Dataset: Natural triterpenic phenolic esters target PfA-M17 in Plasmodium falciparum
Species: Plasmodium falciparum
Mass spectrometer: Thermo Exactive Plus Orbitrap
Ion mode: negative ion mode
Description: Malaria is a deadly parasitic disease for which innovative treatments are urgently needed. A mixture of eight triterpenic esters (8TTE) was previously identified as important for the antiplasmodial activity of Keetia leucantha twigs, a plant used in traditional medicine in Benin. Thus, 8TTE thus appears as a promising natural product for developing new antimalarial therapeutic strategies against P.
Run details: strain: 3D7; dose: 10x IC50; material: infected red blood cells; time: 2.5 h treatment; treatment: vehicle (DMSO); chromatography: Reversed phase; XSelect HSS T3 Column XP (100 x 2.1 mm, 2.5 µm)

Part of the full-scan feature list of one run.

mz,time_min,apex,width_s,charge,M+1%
116.928,4.81,6.4e5,3,-,-
96.969,4.82,4.8e5,14,-,-
116.928,4.83,6.7e5,8,-,-
87.045,4.85,3.8e6,6,-,-
155.001,4.90,8.8e5,11,-,-
87.045,4.91,3.8e6,9,1,5
233.077,4.91,4.3e5,14,1,9
116.928,4.96,6.6e5,12,-,-
208.911,4.97,5.1e5,3,-,-
257.877,4.97,3.7e5,3,-,-
132.030,5.04,5.0e5,10,-,-
201.024,5.05,7.5e5,172,-,-
299.005,5.05,4.3e5,97,1,9
158.118,5.06,4.2e5,56,-,-
116.928,5.14,5.8e5,3,-,-
418.831,5.18,4.5e5,141,-,-
116.928,5.19,6.1e5,7,-,-
258.037,5.25,7.1e5,11,1,7
241.011,5.26,2.3e6,11,1,7
116.928,5.29,5.7e5,6,-,-
155.001,5.33,8.3e5,3,-,-
217.002,5.38,2.9e6,169,-,-
158.118,5.38,4.6e5,54,-,-
223.019,5.46,8.1e5,103,-,-
116.928,5.47,5.8e5,8,-,-
116.928,5.53,5.9e5,4,-,-
116.928,5.62,6.0e5,6,-,-
116.928,5.79,5.8e5,6,-,-
232.974,5.84,2.6e6,89,-,-
249.977,5.85,8.2e5,160,1,7
277.053,5.87,5.0e5,5,-,-
179.055,5.89,9.4e5,7,1,6
116.928,5.89,5.8e5,7,-,-
425.079,5.90,1.9e6,10,1,13
196.053,5.92,6.4e5,10,1,4
277.053,5.92,6.0e5,6,1,10
135.029,5.95,3.7e5,3,-,-
135.029,5.98,5.0e5,4,1,3
116.928,5.99,5.4e5,9,-,-
164.071,6.02,3.4e6,3,-,-
165.074,6.05,6.1e5,3,-,-
247.092,6.09,7.1e5,6,1,9
87.045,6.10,3.1e6,5,-,-
246.073,6.10,7.5e5,9,1,12
116.928,6.10,4.8e5,7,-,-
87.045,6.12,3.2e6,6,-,-
141.016,6.15,3.8e6,3,-,-
87.045,6.15,3.1e6,3,-,-
87.045,6.18,3.3e6,8,-,-
155.001,6.18,8.6e5,8,1,3
158.118,6.23,5.1e5,11,-,-
155.001,6.25,8.8e5,56,-,-
87.045,6.29,3.3e6,6,-,-
116.928,6.31,4.2e5,3,-,-
141.016,6.34,3.6e6,3,-,-
87.045,6.34,3.2e6,3,-,-
87.045,6.37,3.5e6,11,-,-
87.045,6.39,3.3e6,3,-,-
116.928,6.39,4.2e5,7,-,-
141.016,6.40,4.1e6,6,-,-
141.016,6.44,3.9e6,3,-,-
87.045,6.50,3.3e6,5,-,-
158.118,6.52,7.1e5,4,-,-
87.045,6.61,3.6e6,3,-,-
87.045,6.66,3.3e6,4,-,-
547.119,6.69,4.6e5,14,1,18
87.045,6.70,3.6e6,5,-,-
247.092,6.70,1.9e6,12,1,10
158.118,6.70,8.7e5,12,-,-
87.045,6.72,3.5e6,2,-,-
87.045,6.79,3.8e6,4,-,-
87.045,6.80,3.5e6,3,-,-
87.045,6.82,3.7e6,3,-,-
206.084,6.82,7.7e5,5,1,7
87.045,6.85,3.7e6,3,-,-
87.045,6.91,3.6e6,3,-,-
87.045,6.94,3.7e6,2,-,-
87.045,6.96,3.7e6,3,-,-
247.092,6.97,2.5e6,11,1,10
158.118,6.97,1.1e6,3,-,-
274.201,6.97,6.2e5,37,1,15
285.253,6.99,3.9e5,9,1,19
119.034,7.00,3.7e5,17,-,-
87.045,7.02,3.8e6,3,-,-
467.033,7.02,4.4e5,7,-,-
383.113,7.03,1.1e6,5,1,15
304.113,7.05,7.8e5,9,1,13
202.144,7.07,1.3e6,9,1,12
96.969,7.08,7.4e5,19,-,-
87.045,7.09,3.8e6,6,-,-
303.227,7.09,4.4e5,6,-,-
158.118,7.14,1.3e6,11,1,9
304.228,7.14,1.0e6,4,1,15
286.165,7.14,5.4e5,4,1,17
188.128,7.15,1.3e6,4,1,10
269.186,7.15,4.7e5,4,1,17
229.191,7.15,4.1e5,4,1,16
178.972,7.16,2.6e6,4,-,-
216.927,7.16,1.7e6,3,-,-
172.133,7.16,1.4e6,4,1,11
